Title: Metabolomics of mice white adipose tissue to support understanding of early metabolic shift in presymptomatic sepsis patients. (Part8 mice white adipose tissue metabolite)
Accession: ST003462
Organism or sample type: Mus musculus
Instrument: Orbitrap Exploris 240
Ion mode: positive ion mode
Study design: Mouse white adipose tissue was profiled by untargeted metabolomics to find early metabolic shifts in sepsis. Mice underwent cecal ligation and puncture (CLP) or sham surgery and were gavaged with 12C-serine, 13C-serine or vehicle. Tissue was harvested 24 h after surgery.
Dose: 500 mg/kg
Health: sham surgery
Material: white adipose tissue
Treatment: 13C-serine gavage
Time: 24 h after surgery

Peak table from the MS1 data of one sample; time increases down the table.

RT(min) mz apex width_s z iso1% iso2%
1.14 134.045 2.1e5 3 - - -
1.14 88.039 2.1e5 3 - - -
1.14 87.055 1.3e5 3 - - -
1.14 163.978 8.1e4 3 - - -
1.14 161.129 6.2e4 3 - - -
1.14 127.021 6.2e4 3 - - -
1.14 173.021 5.0e4 3 - - -
1.15 346.912 5.0e5 3 - - -
1.15 344.915 4.9e5 3 - - -
1.15 113.000 3.9e5 3 - - -
1.15 206.055 2.4e5 3 - - -
1.15 196.968 2.3e5 3 - - -
1.15 251.037 1.7e5 3 - - -
1.15 348.909 1.6e5 3 - - -
1.15 86.096 1.3e5 4 - - -
1.15 312.932 1.1e5 3 - - -
1.15 304.956 7.8e4 3 - - -
1.15 114.066 7.6e4 5 - - -
1.15 109.076 6.1e4 3 - - -
1.15 167.092 5.5e4 8 - - -
1.15 185.070 5.2e4 5 - - -
1.16 216.063 4.3e5 3 - - -
1.16 73.969 2.5e5 3 - - -
1.16 175.144 1.6e5 3 - - -
1.16 198.053 1.2e5 3 - - -
1.16 252.144 6.9e4 11 - - -
1.18 101.071 2.0e5 3 - - -
1.19 74.060 2.0e5 6 - - -
1.19 172.992 1.2e5 16 - - -
1.20 132.066 1.1e5 3 - - -
1.21 89.964 5.5e5 7 1 4 -
1.21 357.027 5.3e5 3 - - -
1.21 348.007 4.1e5 3 - - -
1.21 80.049 2.7e5 8 - - -
1.21 348.995 2.1e5 3 - - -
1.21 102.055 1.5e5 5 - - -
1.21 350.004 1.2e5 3 - - -
1.21 322.879 9.1e4 5 - - -
1.21 76.076 9.0e4 3 - - -
1.21 192.123 6.2e4 4 - - -
1.21 360.036 5.4e4 3 - - -
1.21 136.986 5.4e4 14 - - -
1.22 180.087 4.3e5 3 1 13 -
1.22 140.143 3.1e5 3 - - -
1.22 358.035 3.1e5 3 - - -
1.22 114.091 2.9e5 20 - - -
1.22 135.081 2.9e5 3 - - -
1.22 296.066 2.7e5 3 - - -
1.22 170.092 2.2e5 3 - - -
1.22 383.116 1.9e5 3 - - -
1.22 105.110 1.9e5 3 - - -
1.22 106.086 1.7e5 3 - - -
1.22 145.050 1.7e5 3 - - -
1.22 125.001 1.7e5 3 - - -
1.22 219.027 1.7e5 3 - - -
1.22 85.028 1.5e5 3 - - -
1.22 229.049 1.3e5 3 - - -
1.22 114.066 8.7e4 11 - - -
1.22 107.086 7.8e4 3 - - -
1.22 152.086 7.5e4 3 - - -
1.22 247.059 6.7e4 3 - - -
1.22 253.017 6.4e4 3 - - -
1.22 71.073 5.9e4 3 - - -
1.22 124.998 5.7e4 4 - - -
1.22 89.076 5.3e4 2 - - -
1.23 104.071 2.4e5 3 - - -
1.23 224.094 1.2e5 3 - - -
1.23 163.060 8.7e4 4 - - -
1.23 280.995 7.8e4 4 - - -
1.25 116.962 5.1e4 13 - - -
1.26 160.097 1.6e5 3 - - -
1.27 148.114 2.0e5 3 - - -
1.27 227.114 1.1e5 3 - - -
1.27 122.027 6.5e4 3 - - -
1.28 105.104 1.7e5 3 - - -
1.28 505.830 1.3e5 5 1 26 30
1.29 150.113 9.6e4 3 - - -
1.30 159.076 9.1e4 3 - - -
1.30 176.103 8.5e4 3 - - -
1.30 400.800 5.7e4 6 - - -
1.31 203.223 6.5e4 10 - - -
1.31 252.897 6.2e4 11 - - -
1.31 463.808 4.9e4 5 - - -
1.32 173.042 4.3e5 3 - - -
1.32 168.087 2.0e5 3 - - -
1.32 150.076 8.2e4 3 - - -
1.32 164.128 7.5e4 3 - - -
1.32 79.956 6.9e4 5 - - -
1.32 133.050 6.6e4 3 - - -
1.32 480.836 6.0e4 5 - - -
1.34 462.825 1.7e5 5 1 19 -
1.34 204.087 1.3e5 3 - - -
1.34 186.076 8.0e4 3 - - -
1.34 282.883 6.4e4 8 - - -
1.34 484.828 6.1e4 5 - - -
1.35 113.000 2.8e5 3 - - -
1.35 187.037 2.6e5 3 - - -
1.35 177.956 1.7e5 43 - - -
1.35 90.948 7.1e4 14 - - -
1.35 136.953 6.4e4 13 - - -
1.37 292.904 1.6e5 3 - - -
1.37 87.044 8.2e4 3 - - -
1.38 192.980 5.7e5 3 - - -
1.38 73.969 4.0e5 37 - - -
1.38 118.943 1.8e5 32 - - -
1.38 72.937 7.7e4 46 - - -
1.39 68.130 2.9e5 3 - - -
1.39 193.151 2.5e5 3 - - -
1.39 104.042 2.5e5 3 - - -
1.39 66.116 2.4e5 3 - - -
1.39 68.129 1.9e5 4 - - -
1.39 66.115 1.9e5 3 - - -
1.40 85.028 4.7e5 4 - - -
1.40 102.091 4.1e5 4 - - -
1.40 163.109 2.6e5 4 - - -
1.40 119.959 1.9e5 20 - - -
1.40 146.937 9.5e4 33 - - -
1.42 203.086 5.1e5 3 - - -
1.42 159.946 8.5e4 20 - - -
1.43 88.076 2.8e5 17 - - -
1.43 134.961 1.6e5 19 - - -
1.43 224.077 6.4e4 8 - - -
1.44 76.076 4.6e5 3 - - -
1.44 80.049 2.6e5 12 - - -
1.45 104.071 6.9e4 17 - - -
1.46 257.247 1.5e5 310 1 22 -
1.46 360.150 8.4e4 5 - - -
1.47 114.091 2.7e5 20 - - -
1.47 204.087 2.3e5 4 - - -
1.47 186.076 1.1e5 4 - - -
1.47 252.144 1.0e5 3 - - -
1.47 162.076 8.2e4 3 - - -
1.47 168.066 7.4e4 4 - - -
1.47 244.079 7.0e4 4 - - -
1.47 222.097 4.9e4 3 - - -
1.48 80.049 2.5e5 3 - - -
1.48 138.074 1.2e5 2 - - -
1.48 131.118 8.4e4 328 - - -
1.48 463.808 5.1e4 31 - - -
1.50 136.953 5.6e4 23 - - -
1.50 189.134 5.6e4 2 - - -
1.50 168.087 5.5e4 4 - - -
1.51 138.055 2.3e5 4 - - -
1.51 173.042 1.2e5 4 - - -
1.52 111.055 2.8e5 3 - - -
1.52 189.039 6.0e4 7 - - -
1.53 80.049 2.9e5 3 - - -
1.53 187.058 1.0e5 6 - - -
1.53 129.066 5.5e4 5 - - -
1.54 489.115 2.0e5 2 - - -
1.54 134.961 1.7e5 7 - - -
1.54 136.048 7.0e4 3 - - -
1.54 112.050 6.3e4 5 - - -
1.54 175.988 6.0e4 24 - - -
1.54 154.059 5.2e4 3 - - -
1.55 133.074 3.7e5 3 - - -
1.55 427.095 3.6e5 2 - - -
1.55 252.144 2.6e5 3 - - -
1.55 163.940 2.4e5 3 - - -
1.55 100.076 2.3e5 4 - - -
1.55 87.044 2.0e5 3 - - -
1.55 90.971 1.6e5 32 - - -
1.55 119.959 1.6e5 21 - - -
1.55 144.102 1.2e5 3 - - -
1.55 72.961 1.1e5 27 - - -
1.55 252.897 8.3e4 31 - - -
1.55 94.065 7.5e4 4 - - -
1.55 232.001 6.7e4 2 - - -
1.55 181.951 6.4e4 6 - - -
1.55 184.073 5.9e4 12 - - -
1.55 154.982 5.6e4 24 - - -
1.55 279.884 5.2e4 3 - - -
1.55 180.967 5.1e4 8 - - -
1.57 172.992 2.1e5 29 - - -
1.58 215.016 1.3e5 3 - - -
1.58 260.197 5.0e4 3 - - -
1.61 186.106 1.5e5 4 - - -
1.61 292.018 1.0e5 4 - - -
1.61 294.016 4.9e4 4 - - -
1.67 96.982 7.3e4 145 - - -
1.71 88.076 2.5e5 17 - - -
1.74 248.113 1.4e5 4 - - -
1.74 141.066 6.4e4 4 - - -
1.75 127.073 1.4e5 4 - - -
1.76 203.150 2.4e5 3 - - -
1.77 480.836 6.1e4 39 - - -
1.79 400.800 8.4e4 143 1 19 16
1.81 72.081 2.1e5 3 - - -
1.81 418.811 5.2e4 126 - - -
1.82 80.054 7.4e4 3 - - -
1.83 119.959 1.4e5 6 - - -
1.86 114.091 2.6e5 5 - - -
1.88 265.112 3.6e5 3 - - -
1.88 462.825 1.7e5 39 1 18 -
1.88 272.217 6.0e4 3 - - -
1.88 482.835 5.7e4 38 - - -
1.88 295.892 5.4e4 32 - - -
1.88 103.050 5.1e4 26 - - -
1.88 470.812 4.9e4 33 - - -
1.89 256.275 5.5e5 3 - - -
1.89 167.091 3.8e5 18 1 6 -
1.89 140.143 2.6e5 3 - - -
1.89 282.290 1.2e5 2 - - -
1.89 159.013 1.1e5 41 - - -
1.89 395.411 1.0e5 2 - - -
1.89 431.818 1.0e5 26 1 22 19
1.89 173.165 9.5e4 3 - - -
1.91 131.070 5.1e4 18 - - -
1.92 114.091 2.7e5 132 - - -
1.92 189.073 1.5e5 19 1 9 -
1.94 116.071 4.3e5 4 - - -
1.94 130.050 3.8e5 3 - - -
1.94 84.044 3.3e5 106 - - -
1.94 132.958 2.8e5 52 - - -
1.94 145.050 9.5e4 4 - - -
1.94 173.961 5.4e4 42 - - -
1.96 146.118 1.3e5 18 - - -
1.96 212.113 1.3e5 4 - - -
1.97 217.068 9.7e4 4 - - -
1.98 150.969 1.6e5 51 - - -
2.00 104.963 8.2e4 52 - - -
2.03 229.227 4.9e4 4 - - -
2.11 190.964 9.5e4 4 - - -
2.16 176.984 1.8e5 4 - - -
2.16 101.060 1.3e5 5 - - -
2.22 203.223 1.0e5 146 - - -
2.23 141.959 2.2e5 7 - - -
2.23 159.969 9.5e4 7 - - -
2.23 113.964 6.6e4 7 - - -
2.26 185.185 8.0e4 5 - - -
2.33 150.058 2.8e5 4 1 10 -
2.33 133.032 8.2e4 5 - - -
2.35 104.053 5.1e4 4 - - -
2.42 462.825 1.5e5 112 - - -
2.45 480.836 5.3e4 111 - - -
2.47 145.049 2.1e5 4 1 8 -
2.47 205.121 6.4e4 4 - - -
2.48 308.091 1.8e5 5 1 13 22
2.50 85.028 1.5e5 6 - - -
2.51 192.159 6.3e4 5 - - -
2.63 130.050 2.6e5 5 1 7 -
2.67 86.096 2.2e5 6 1 6 -
2.73 79.956 1.3e5 146 - - -
2.75 229.155 5.0e4 7 - - -
2.84 146.092 1.3e5 5 - - -
2.93 192.159 1.1e5 6 - - -
3.33 244.093 4.0e5 5 1 11 -
3.33 139.050 5.0e4 5 - - -
3.36 88.076 2.2e5 73 - - -
3.42 485.811 5.8e4 112 - - -
3.50 87.968 5.3e4 146 - - -
3.55 81.954 5.8e4 153 - - -
3.57 107.070 2.4e5 6 - - -
3.57 89.060 1.7e5 7 - - -
3.57 124.097 5.6e4 6 - - -
3.67 484.828 1.2e5 112 1 21 -
3.67 467.801 6.7e4 113 - - -
3.68 135.969 4.3e5 144 1 3 -
3.68 176.972 2.7e5 202 - - -
3.68 136.062 6.2e4 10 - - -
3.68 164.948 6.1e4 162 - - -
3.68 470.812 6.0e4 110 - - -
3.68 107.974 5.7e4 90 - - -
3.68 97.966 5.2e4 88 - - -
3.70 264.873 3.4e5 147 - - -
3.70 263.889 2.7e5 147 1 7 -
3.70 136.953 7.5e4 125 - - -
3.76 186.058 6.4e4 7 - - -
3.76 246.862 5.9e4 147 - - -
3.76 136.986 5.6e4 193 - - -
3.78 90.948 8.0e4 135 - - -
3.80 134.961 9.3e4 119 - - -
3.83 86.096 1.8e5 6 - - -
3.83 115.963 1.0e5 219 - - -
3.85 132.102 1.9e5 6 1 7 -
3.85 99.080 6.7e4 5 - - -
3.85 265.889 5.6e4 242 - - -
3.86 137.970 8.4e4 92 - - -
3.90 318.792 7.8e4 115 - - -
3.92 282.883 1.3e5 147 - - -
3.92 281.899 9.3e4 147 - - -
3.92 464.722 6.5e4 112 - - -
4.01 97.162 3.9e5 2 - - -
4.02 164.147 1.2e5 6 - - -
4.02 360.025 8.3e4 6 - - -
4.02 359.041 7.7e4 8 - - -
4.02 673.474 4.9e4 3 - - -
4.03 73.969 3.4e5 128 - - -
4.03 477.391 2.6e5 4 1 48 9
4.03 337.241 1.3e5 4 1 14 -
4.03 383.247 1.2e5 4 1 16 -
4.03 382.239 1.1e5 5 - - -
4.03 532.317 1.0e5 4 2 56 -
4.03 618.548 9.1e4 4 1 30 -
4.03 287.087 8.9e4 6 - - -
4.03 531.815 7.7e4 3 - - -
4.03 813.625 6.9e4 3 1 47 -
4.03 483.172 6.2e4 4 - - -
4.03 143.162 5.8e4 6 - - -
4.03 504.854 5.3e4 3 2 64 -
4.03 259.092 5.2e4 6 - - -
4.03 487.945 5.1e4 8 - - -
4.03 617.541 5.0e4 3 - - -
4.03 283.093 5.0e4 5 - - -
4.03 531.314 4.9e4 3 - - -
4.03 812.618 4.9e4 3 - - -
4.04 476.384 1.2e5 3 - - -
4.04 241.083 1.0e5 6 - - -
4.06 140.152 3.2e5 6 - - -
4.06 94.147 2.0e5 5 - - -
4.11 252.144 9.4e4 24 - - -
4.11 168.065 7.7e4 10 - - -
4.13 150.055 6.9e4 10 - - -
4.15 336.803 4.9e4 43 - - -
4.16 79.956 1.0e5 11 - - -
4.16 96.982 5.1e4 10 - - -
4.18 162.956 2.4e5 122 - - -
4.18 163.940 1.1e5 114 - - -
4.19 484.828 1.2e5 11 1 19 -
4.19 467.801 7.6e4 10 - - -
4.19 322.879 7.0e4 183 1 18 -
4.19 470.812 6.7e4 10 - - -
4.19 94.065 5.7e4 7 - - -
4.20 132.102 4.4e5 6 1 8 -
4.20 86.096 3.2e5 6 1 7 -
4.20 114.091 2.2e5 10 - - -
4.20 462.825 1.2e5 10 1 19 -
4.21 363.790 7.5e4 85 - - -
4.21 480.836 4.9e4 10 - - -
4.22 313.310 2.0e5 333 - - -
4.22 198.209 6.8e4 3 - - -
4.25 118.966 1.7e5 48 - - -
4.25 103.050 9.5e4 11 - - -
4.26 254.139 1.3e5 6 - - -
4.26 381.800 5.9e4 76 - - -
4.27 73.969 3.1e5 16 - - -
4.27 114.091 2.4e5 7 - - -
4.27 148.977 2.0e5 80 - - -
4.28 335.006 5.6e5 3 1 11 43
4.28 273.084 3.4e5 3 - - -
4.28 138.043 3.1e5 4 - - -
4.28 175.002 1.9e5 3 - - -
4.28 236.971 5.8e4 3 - - -
4.31 215.994 2.7e5 6 - - -
4.31 119.959 1.9e5 159 - - -
4.31 217.992 1.3e5 6 - - -
4.31 225.126 1.1e5 6 - - -
4.31 216.978 8.2e4 6 - - -
4.31 75.969 6.2e4 41 - - -
4.34 181.026 2.5e5 4 - - -
4.36 75.044 1.1e5 10 - - -
4.36 93.055 5.5e4 9 - - -
4.38 152.107 5.3e5 6 1 10 -
4.38 189.073 5.2e5 10 1 7 -
4.38 146.118 4.6e5 9 1 8 -
4.38 139.050 1.3e5 4 - - -
4.38 83.060 1.0e5 25 - - -
4.38 119.070 6.9e4 9 - - -
4.38 121.040 6.1e4 4 - - -
4.38 184.118 5.0e4 10 - - -
4.39 262.128 1.9e5 3 - - -
4.40 112.051 2.4e5 4 - - -
4.40 166.086 5.3e4 8 - - -
4.41 182.081 4.3e5 4 1 11 -
4.41 165.055 2.0e5 4 - - -
4.41 136.076 9.8e4 4 - - -
4.46 239.248 1.0e5 2 - - -
4.50 74.060 3.2e5 42 - - -
4.50 431.819 8.7e4 45 - - -
4.51 307.083 1.4e5 3 - - -
4.52 73.969 2.5e5 45 - - -
4.52 102.091 1.4e5 3 - - -
4.52 175.090 5.1e4 244 - - -
4.52 213.123 4.9e4 13 - - -
4.53 261.144 4.3e5 2 - - -
4.53 282.120 1.1e5 3 - - -
4.53 114.055 5.9e4 85 - - -
4.54 102.128 8.0e4 41 - - -
4.54 513.678 5.0e4 2 - - -
4.57 89.964 3.7e5 5 - - -
4.57 175.023 7.4e4 3 - - -
4.59 295.891 6.9e4 80 - - -
4.60 114.091 2.7e5 16 - - -
4.61 245.077 5.5e5 3 - - -
4.61 118.123 1.8e5 5 - - -
4.61 154.123 1.5e5 3 - - -
4.61 283.033 8.7e4 3 - - -
4.61 96.081 8.3e4 2 - - -
4.64 114.091 2.8e5 25 - - -
4.65 96.044 1.6e5 27 - - -
4.66 89.964 3.5e5 54 - - -
4.66 86.060 1.5e5 6 - - -
4.66 208.154 5.1e4 3 - - -
4.66 266.139 4.9e4 8 - - -
4.67 196.181 4.1e5 3 - - -
4.67 210.112 1.9e5 9 1 13 10
4.67 136.062 1.3e5 22 - - -
4.68 327.682 2.6e5 2 - - -
4.72 124.052 1.8e5 3 - - -
4.73 307.025 3.2e5 3 - - -
